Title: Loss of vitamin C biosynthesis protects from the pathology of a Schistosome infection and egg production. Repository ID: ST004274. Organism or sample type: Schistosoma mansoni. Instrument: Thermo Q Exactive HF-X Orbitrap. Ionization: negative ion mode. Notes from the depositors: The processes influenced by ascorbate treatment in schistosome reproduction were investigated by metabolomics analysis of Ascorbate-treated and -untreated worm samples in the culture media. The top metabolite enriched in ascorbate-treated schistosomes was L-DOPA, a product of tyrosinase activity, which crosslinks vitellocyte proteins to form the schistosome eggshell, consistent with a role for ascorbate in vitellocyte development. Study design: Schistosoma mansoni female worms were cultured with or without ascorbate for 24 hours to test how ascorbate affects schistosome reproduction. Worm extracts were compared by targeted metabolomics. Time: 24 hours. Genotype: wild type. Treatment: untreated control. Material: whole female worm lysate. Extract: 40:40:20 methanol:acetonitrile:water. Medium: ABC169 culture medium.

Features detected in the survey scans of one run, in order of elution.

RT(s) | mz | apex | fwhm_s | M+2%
198 | 128.933 | 3.4e5 | 10 | -
198 | 117.929 | 2.5e5 | 9 | -
198 | 154.087 | 2.4e5 | 10 | -
198 | 78.959 | 2.2e5 | 31 | -
198 | 77.005 | 2.1e5 | 9 | -
198 | 353.067 | 2.1e5 | 14 | -
198 | 79.957 | 2.0e5 | 15 | -
198 | 525.302 | 2.0e5 | 14 | -
198 | 191.010 | 1.5e5 | 6 | -
198 | 149.831 | 1.5e5 | 8 | -
198 | 183.033 | 1.4e5 | 13 | -
198 | 586.308 | 1.4e5 | 10 | -
198 | 480.273 | 1.3e5 | 10 | -
199 | 585.341 | 3.2e6 | 11 | 6
199 | 127.040 | 2.2e6 | 15 | -
199 | 143.071 | 1.8e6 | 52 | -
199 | 116.928 | 1.8e6 | 12 | -
199 | 130.944 | 1.3e6 | 14 | -
199 | 353.039 | 8.3e5 | 8 | -
199 | 217.108 | 7.0e5 | 11 | -
199 | 583.325 | 6.1e5 | 11 | -
199 | 236.093 | 4.4e5 | 11 | -
199 | 179.056 | 3.6e5 | 14 | -
199 | 599.598 | 2.8e5 | 10 | -
199 | 613.336 | 2.8e5 | 14 | -
199 | 202.109 | 2.8e5 | 15 | -
199 | 116.921 | 2.6e5 | 11 | -
199 | 392.008 | 2.5e5 | 23 | -
199 | 595.289 | 2.1e5 | 11 | -
199 | 150.989 | 1.9e5 | 12 | -
199 | 150.028 | 1.6e5 | 9 | -
199 | 343.213 | 1.5e5 | 8 | -
199 | 115.004 | 1.4e5 | 15 | -
199 | 173.093 | 1.2e5 | 8 | -
200 | 206.163 | 1.1e5 | 8 | -
201 | 189.077 | 2.2e5 | 37 | -
201 | 223.028 | 1.5e5 | 40 | -
201 | 448.307 | 1.5e5 | 13 | -
201 | 197.155 | 1.3e5 | 6 | -
201 | 84.991 | 1.2e5 | 21 | -
201 | 100.004 | 1.1e5 | 65 | -
201 | 315.049 | 1.0e5 | 10 | -
201 | 179.071 | 9.8e4 | 8 | -
203 | 571.289 | 2.3e6 | 13 | 6
203 | 115.921 | 1.6e6 | 15 | -
203 | 524.299 | 9.2e5 | 11 | -
203 | 258.036 | 6.4e5 | 14 | -
203 | 585.305 | 4.2e5 | 14 | -
203 | 227.057 | 3.5e5 | 8 | -
203 | 212.075 | 3.4e5 | 114 | -
203 | 301.121 | 1.9e5 | 24 | -
203 | 163.061 | 1.6e5 | 8 | -
203 | 168.050 | 1.4e5 | 8 | -
203 | 227.093 | 1.2e5 | 15 | -
203 | 869.611 | 1.1e5 | 27 | -
203 | 311.296 | 1.0e5 | 16 | -
204 | 557.310 | 1.0e6 | 15 | -
204 | 126.936 | 2.9e5 | 19 | -
204 | 192.958 | 1.5e5 | 38 | -
204 | 134.973 | 1.4e5 | 15 | -
204 | 94.998 | 1.4e5 | 9 | -
204 | 175.061 | 1.2e5 | 8 | -
204 | 149.001 | 9.7e4 | 11 | -
205 | 178.880 | 4.1e5 | 11 | -
205 | 87.060 | 1.7e5 | 32 | -
205 | 127.003 | 1.1e5 | 8 | -
205 | 119.976 | 9.8e4 | 14 | -
206 | 148.906 | 7.1e5 | 13 | -
206 | 261.134 | 1.4e5 | 11 | -
206 | 255.225 | 1.4e5 | 16 | -
207 | 134.895 | 2.6e5 | 17 | -
207 | 180.879 | 1.7e5 | 10 | -
207 | 92.928 | 1.1e5 | 25 | -
208 | 160.868 | 1.9e5 | 52 | -
208 | 119.037 | 1.9e5 | 33 | -
208 | 154.014 | 1.2e5 | 31 | -
209 | 146.908 | 1.7e6 | 16 | -
209 | 179.056 | 2.6e5 | 19 | -
209 | 121.033 | 9.6e4 | 6 | -
211 | 148.906 | 7.9e5 | 7 | -
211 | 371.059 | 4.1e5 | 16 | -
211 | 160.869 | 1.2e5 | 21 | -
211 | 227.067 | 1.1e5 | 16 | -
211 | 402.359 | 1.1e5 | 17 | -
212 | 224.166 | 5.2e5 | 32 | -
212 | 169.834 | 1.5e5 | 23 | -
212 | 422.328 | 1.2e5 | 17 | -
213 | 121.005 | 2.1e5 | 51 | -
213 | 126.953 | 1.6e5 | 16 | -
213 | 695.312 | 1.5e5 | 38 | -
213 | 129.030 | 1.2e5 | 15 | -
213 | 864.576 | 1.1e5 | 22 | -
214 | 121.055 | 2.2e5 | 34 | -
214 | 121.005 | 1.8e5 | 14 | -
214 | 203.033 | 1.5e5 | 22 | -
214 | 87.061 | 1.3e5 | 27 | -
214 | 87.030 | 1.2e5 | 21 | -
215 | 167.837 | 1.8e5 | 24 | -
215 | 413.338 | 1.8e5 | 14 | -
215 | 170.833 | 1.6e5 | 27 | -
215 | 300.182 | 1.6e5 | 17 | -
215 | 127.003 | 1.1e5 | 10 | -
216 | 122.033 | 1.1e6 | 50 | -
216 | 159.103 | 1.9e5 | 18 | -
216 | 615.315 | 1.6e5 | 16 | -
216 | 327.135 | 1.6e5 | 14 | -
216 | 155.874 | 1.4e5 | 21 | -
216 | 283.257 | 9.9e4 | 6 | -
217 | 138.987 | 3.4e5 | 67 | -
217 | 255.225 | 1.6e5 | 54 | -
217 | 255.159 | 1.5e5 | 14 | -
217 | 232.925 | 1.0e5 | 5 | -
219 | 169.993 | 1.6e5 | 70 | -
220 | 255.230 | 2.5e5 | 7 | -
220 | 283.260 | 1.0e5 | 7 | -
221 | 220.065 | 1.1e5 | 15 | -
222 | 192.067 | 4.6e5 | 71 | -
223 | 169.017 | 1.4e5 | 34 | -
223 | 200.039 | 1.2e5 | 17 | -
224 | 116.972 | 1.5e5 | 41 | -
224 | 172.830 | 1.0e5 | 24 | -
225 | 179.056 | 2.2e5 | 7 | -
227 | 156.998 | 1.2e5 | 46 | -
229 | 94.981 | 2.8e6 | 7 | -
229 | 98.025 | 4.5e5 | 99 | -
229 | 105.017 | 1.3e5 | 25 | -
229 | 315.182 | 1.1e5 | 14 | -
230 | 176.093 | 2.5e6 | 64 | -
230 | 194.046 | 1.4e5 | 34 | -
232 | 293.151 | 1.2e5 | 17 | -
232 | 118.992 | 1.1e5 | 25 | -
233 | 134.020 | 1.7e5 | 17 | -
233 | 79.957 | 1.4e5 | 10 | -
233 | 140.986 | 1.3e5 | 39 | -
235 | 156.991 | 2.6e6 | 10 | -
235 | 165.019 | 1.9e6 | 54 | -
235 | 80.965 | 1.6e6 | 11 | -
235 | 241.119 | 1.2e6 | 13 | -
235 | 227.140 | 2.7e5 | 37 | -
235 | 83.025 | 2.2e5 | 29 | -
235 | 134.991 | 1.2e5 | 9 | -
235 | 249.063 | 1.1e5 | 22 | -
235 | 188.093 | 9.9e4 | 16 | -
235 | 129.028 | 9.8e4 | 26 | -
236 | 190.054 | 1.2e5 | 11 | -
237 | 158.082 | 1.3e5 | 34 | -
238 | 94.981 | 1.9e6 | 8 | -
238 | 99.010 | 2.7e5 | 13 | -
238 | 255.310 | 1.8e5 | 69 | -
238 | 87.047 | 1.6e5 | 14 | -
238 | 126.056 | 1.1e5 | 39 | -
238 | 99.027 | 1.0e5 | 17 | -
238 | 85.044 | 1.0e5 | 37 | -
239 | 178.051 | 1.3e6 | 15 | -
239 | 213.038 | 1.9e5 | 16 | -
239 | 79.957 | 1.4e5 | 17 | -
239 | 126.019 | 1.0e5 | 16 | -
239 | 229.012 | 9.7e4 | 17 | -
240 | 649.783 | 4.2e5 | 18 | -
240 | 109.041 | 1.5e5 | 106 | -
240 | 431.212 | 1.3e5 | 10 | -
240 | 151.007 | 1.2e5 | 19 | -
241 | 201.124 | 3.8e5 | 15 | -
241 | 154.051 | 1.2e5 | 25 | -
241 | 72.009 | 1.1e5 | 14 | -
243 | 255.241 | 1.3e5 | 25 | -
243 | 395.194 | 1.2e5 | 14 | -
243 | 158.970 | 1.0e5 | 47 | -
245 | 302.066 | 3.3e5 | 17 | -
245 | 132.935 | 1.3e5 | 10 | -
245 | 255.089 | 1.2e5 | 15 | -
245 | 128.914 | 1.2e5 | 13 | -
246 | 137.036 | 1.9e6 | 19 | -
246 | 326.111 | 8.4e5 | 18 | -
246 | 188.056 | 1.2e5 | 29 | -
246 | 203.095 | 1.1e5 | 14 | -
246 | 304.063 | 1.0e5 | 14 | -
247 | 131.035 | 1.5e6 | 7 | -
247 | 266.090 | 2.9e5 | 19 | -
247 | 177.023 | 1.6e5 | 19 | -
247 | 234.981 | 1.4e5 | 65 | -
247 | 235.109 | 1.2e5 | 10 | -
248 | 255.227 | 2.4e5 | 10 | -
248 | 220.945 | 1.1e5 | 50 | -
248 | 232.138 | 1.0e5 | 15 | -
248 | 225.407 | 9.7e4 | 15 | -
251 | 863.448 | 9.7e4 | 22 | -
252 | 137.036 | 1.9e6 | 7 | -
252 | 99.009 | 1.3e6 | 6 | -
252 | 231.135 | 9.5e5 | 22 | -
252 | 93.046 | 3.5e5 | 32 | -
252 | 152.035 | 3.4e5 | 13 | -
252 | 189.077 | 3.0e5 | 16 | -
252 | 145.014 | 1.2e5 | 15 | -
253 | 156.991 | 2.7e6 | 10 | -
253 | 176.039 | 4.2e5 | 17 | -
253 | 186.113 | 3.9e5 | 14 | -
255 | 82.954 | 2.2e6 | 6 | -
255 | 73.029 | 1.9e6 | 6 | -
255 | 513.155 | 1.3e5 | 16 | -
256 | 87.009 | 1.7e6 | 8 | -
256 | 112.040 | 1.4e5 | 103 | -
256 | 246.981 | 1.3e5 | 31 | -
256 | 366.146 | 1.2e5 | 13 | -
256 | 328.188 | 1.0e5 | 22 | -
257 | 119.011 | 1.4e5 | 56 | -
257 | 105.019 | 1.2e5 | 46 | -
257 | 187.007 | 1.2e5 | 13 | -
257 | 113.055 | 1.0e5 | 23 | -
259 | 82.954 | 3.2e6 | 7 | -
259 | 259.076 | 1.9e5 | 9 | -
259 | 251.104 | 1.6e5 | 9 | -
259 | 112.971 | 1.2e5 | 11 | -
260 | 84.951 | 8.6e5 | 11 | -
260 | 507.235 | 1.5e5 | 8 | -
261 | 110.976 | 3.3e6 | 11 | -
261 | 101.061 | 3.1e6 | 11 | -
261 | 73.029 | 2.3e6 | 33 | -
261 | 255.241 | 1.3e5 | 10 | -
261 | 248.057 | 1.0e5 | 35 | -
262 | 112.052 | 2.2e6 | 24 | -
262 | 262.955 | 1.7e5 | 17 | -
262 | 232.979 | 1.2e5 | 5 | -
264 | 161.045 | 3.5e5 | 75 | -
264 | 110.958 | 1.3e5 | 10 | -
264 | 181.009 | 1.2e5 | 43 | -
264 | 119.060 | 1.2e5 | 32 | -
265 | 129.019 | 1.1e6 | 47 | -
265 | 201.124 | 3.8e5 | 10 | -
265 | 151.040 | 1.9e5 | 9 | -
265 | 147.030 | 1.1e5 | 27 | -
267 | 227.104 | 1.2e6 | 10 | -
267 | 103.040 | 1.1e6 | 33 | -
267 | 132.868 | 3.6e5 | 73 | -
267 | 207.089 | 1.5e5 | 15 | -
267 | 203.073 | 1.2e5 | 17 | -
267 | 134.866 | 1.0e5 | 54 | -
267 | 183.114 | 1.0e5 | 10 | -
269 | 244.066 | 2.1e5 | 17 | -
270 | 279.039 | 6.2e5 | 15 | 31
270 | 136.863 | 1.0e5 | 38 | -
270 | 112.004 | 1.0e5 | 62 | -
271 | 135.031 | 1.7e6 | 10 | -
271 | 151.061 | 6.1e5 | 25 | -
271 | 111.020 | 4.2e5 | 23 | -
271 | 110.025 | 2.7e5 | 29 | -
271 | 306.058 | 1.9e5 | 15 | -
271 | 83.025 | 1.9e5 | 6 | -
271 | 195.087 | 1.0e5 | 22 | -
272 | 200.002 | 3.8e5 | 11 | -
272 | 159.030 | 1.7e5 | 25 | -
272 | 141.049 | 1.2e5 | 35 | -
273 | 101.061 | 2.9e6 | 23 | -
273 | 243.062 | 2.2e6 | 17 | -
273 | 122.025 | 7.9e5 | 30 | -
273 | 303.084 | 2.0e5 | 14 | -
273 | 188.112 | 1.7e5 | 11 | -
273 | 140.035 | 1.6e5 | 81 | -
273 | 206.968 | 1.4e5 | 21 | -
275 | 164.072 | 1.9e6 | 11 | -
275 | 190.994 | 1.6e5 | 22 | -
275 | 298.097 | 1.3e5 | 14 | -
275 | 144.967 | 9.9e4 | 15 | -
275 | 88.042 | 9.8e4 | 42 | -
276 | 331.078 | 1.3e5 | 11 | -
277 | 115.040 | 2.1e6 | 39 | -
277 | 169.012 | 1.0e6 | 15 | -
277 | 197.007 | 6.0e5 | 13 | -
277 | 213.125 | 2.0e5 | 15 | -
277 | 127.001 | 1.9e5 | 18 | -
277 | 184.986 | 1.8e5 | 14 | -
277 | 105.019 | 1.6e5 | 14 | -
277 | 218.989 | 1.4e5 | 10 | -
278 | 88.012 | 1.6e6 | 15 | -
278 | 86.994 | 9.8e5 | 14 | -
278 | 87.002 | 1.4e5 | 11 | -
278 | 234.963 | 1.3e5 | 11 | -
278 | 324.193 | 9.9e4 | 21 | -
279 | 87.008 | 1.1e6 | 13 | 26
279 | 245.078 | 1.1e5 | 18 | -
279 | 97.029 | 1.0e5 | 32 | -
280 | 135.045 | 1.9e6 | 10 | -
280 | 212.981 | 2.4e5 | 10 | -
281 | 135.031 | 2.4e6 | 16 | -
281 | 173.093 | 5.6e5 | 11 | -
281 | 86.025 | 2.5e5 | 19 | -
281 | 204.088 | 1.5e5 | 14 | -
281 | 185.012 | 9.7e4 | 9 | -
283 | 92.975 | 3.1e5 | 14 | -
283 | 221.093 | 1.8e5 | 10 | -
283 | 219.081 | 1.5e5 | 10 | -
283 | 184.061 | 1.1e5 | 58 | -
283 | 94.995 | 1.1e5 | 22 | -
283 | 227.165 | 1.1e5 | 99 | -
283 | 186.041 | 9.8e4 | 13 | -
284 | 225.088 | 3.1e5 | 22 | -
284 | 140.986 | 1.7e5 | 17 | -
284 | 328.151 | 1.5e5 | 15 | -
284 | 126.031 | 1.3e5 | 39 | -
284 | 130.059 | 1.0e5 | 13 | -
285 | 141.019 | 1.6e5 | 5 | -
285 | 284.162 | 1.3e5 | 14 | -
285 | 94.972 | 1.3e5 | 14 | -
285 | 136.034 | 1.1e5 | 25 | -
285 | 105.019 | 1.1e5 | 6 | -
286 | 255.226 | 1.7e5 | 18 | -
286 | 217.061 | 1.1e5 | 13 | -
287 | 267.146 | 8.8e5 | 11 | -
287 | 283.258 | 2.3e5 | 19 | -
287 | 255.308 | 2.0e5 | 11 | -
287 | 119.059 | 1.6e5 | 10 | -
287 | 255.241 | 1.5e5 | 21 | -
287 | 130.114 | 1.2e5 | 10 | -
287 | 283.352 | 1.1e5 | 34 | -
288 | 115.026 | 1.3e5 | 24 | -
289 | 258.146 | 8.5e5 | 10 | -
289 | 169.098 | 7.8e5 | 23 | -
289 | 205.065 | 1.6e5 | 11 | -
289 | 172.098 | 1.1e5 | 15 | -
291 | 71.014 | 1.6e6 | 19 | -
291 | 133.050 | 7.3e5 | 17 | -
291 | 311.169 | 3.1e5 | 5 | -
291 | 154.947 | 2.7e5 | 7 | -
291 | 339.200 | 2.1e5 | 6 | -
291 | 254.961 | 1.2e5 | 6 | -
292 | 187.109 | 2.0e6 | 10 | -
292 | 195.033 | 7.2e5 | 10 | -
292 | 260.060 | 1.9e5 | 11 | -
292 | 174.992 | 1.8e5 | 36 | -
292 | 156.067 | 1.5e5 | 14 | -
293 | 223.020 | 1.9e5 | 24 | -
293 | 224.068 | 1.9e5 | 18 | -
293 | 255.225 | 1.9e5 | 42 | -
293 | 259.073 | 1.9e5 | 21 | -
293 | 204.064 | 1.7e5 | 14 | -
293 | 94.030 | 1.5e5 | 65 | -
293 | 114.981 | 1.3e5 | 19 | -
293 | 141.014 | 1.1e5 | 20 | -
293 | 236.992 | 1.1e5 | 22 | -
293 | 143.119 | 9.7e4 | 9 | -
294 | 135.045 | 1.9e6 | 68 | -
294 | 255.157 | 2.5e5 | 32 | -
294 | 164.109 | 2.0e5 | 5 | -
294 | 283.255 | 1.4e5 | 38 | -
294 | 283.176 | 1.1e5 | 11 | -
295 | 132.012 | 7.2e5 | 14 | -
295 | 272.086 | 1.1e5 | 7 | -
296 | 249.049 | 8.4e5 | 10 | -
296 | 130.089 | 7.4e5 | 8 | -
296 | 164.067 | 3.7e5 | 8 | -
296 | 351.133 | 1.7e5 | 14 | -
297 | 246.075 | 9.5e5 | 15 | -
297 | 160.061 | 8.4e5 | 19 | -
297 | 164.075 | 4.0e5 | 11 | -
297 | 262.049 | 3.4e5 | 13 | -
297 | 255.309 | 2.0e5 | 20 | -
297 | 119.059 | 1.7e5 | 26 | -
297 | 115.027 | 1.2e5 | 15 | -
297 | 126.905 | 1.2e5 | 17 | -
297 | 190.051 | 1.1e5 | 25 | -
299 | 281.151 | 5.1e5 | 16 | -
299 | 141.048 | 1.9e5 | 23 | -
299 | 225.405 | 1.8e5 | 13 | -
299 | 322.061 | 1.3e5 | 14 | -
300 | 89.024 | 2.9e6 | 42 | -
300 | 124.040 | 8.2e5 | 64 | -
300 | 125.900 | 3.6e5 | 99 | -
300 | 158.989 | 3.2e5 | 65 | -
300 | 130.084 | 2.9e5 | 3 | -
300 | 253.093 | 2.9e5 | 20 | -
300 | 253.217 | 1.7e5 | 120 | -
300 | 199.981 | 1.6e5 | 11 | -
300 | 174.056 | 1.6e5 | 26 | -
301 | 235.072 | 3.4e5 | 24 | -
301 | 190.037 | 1.9e5 | 7 | -
301 | 265.023 | 1.8e5 | 11 | -
301 | 165.069 | 1.6e5 | 17 | -
301 | 119.050 | 1.5e5 | 9 | -
301 | 141.013 | 1.3e5 | 39 | -
301 | 306.084 | 1.3e5 | 13 | -
301 | 306.077 | 1.2e5 | 10 | -
301 | 229.083 | 1.1e5 | 16 | -
301 | 162.056 | 9.8e4 | 18 | -
302 | 147.045 | 1.6e6 | 7 | -
302 | 164.033 | 6.9e5 | 10 | -
302 | 130.082 | 1.5e5 | 14 | -
302 | 191.056 | 1.4e5 | 24 | -
302 | 317.148 | 1.3e5 | 15 | -
303 | 101.061 | 2.3e6 | 6 | -
303 | 244.130 | 5.7e5 | 13 | -
303 | 148.970 | 1.2e5 | 13 | -
304 | 209.949 | 1.6e5 | 9 | -
304 | 225.927 | 1.4e5 | 9 | -
305 | 281.099 | 2.2e6 | 10 | -
305 | 162.940 | 8.5e5 | 14 | -
305 | 142.020 | 6.5e5 | 85 | -
305 | 146.968 | 2.0e5 | 11 | -
305 | 273.076 | 1.7e5 | 13 | -
305 | 121.039 | 1.2e5 | 38 | -
305 | 156.030 | 1.1e5 | 9 | -
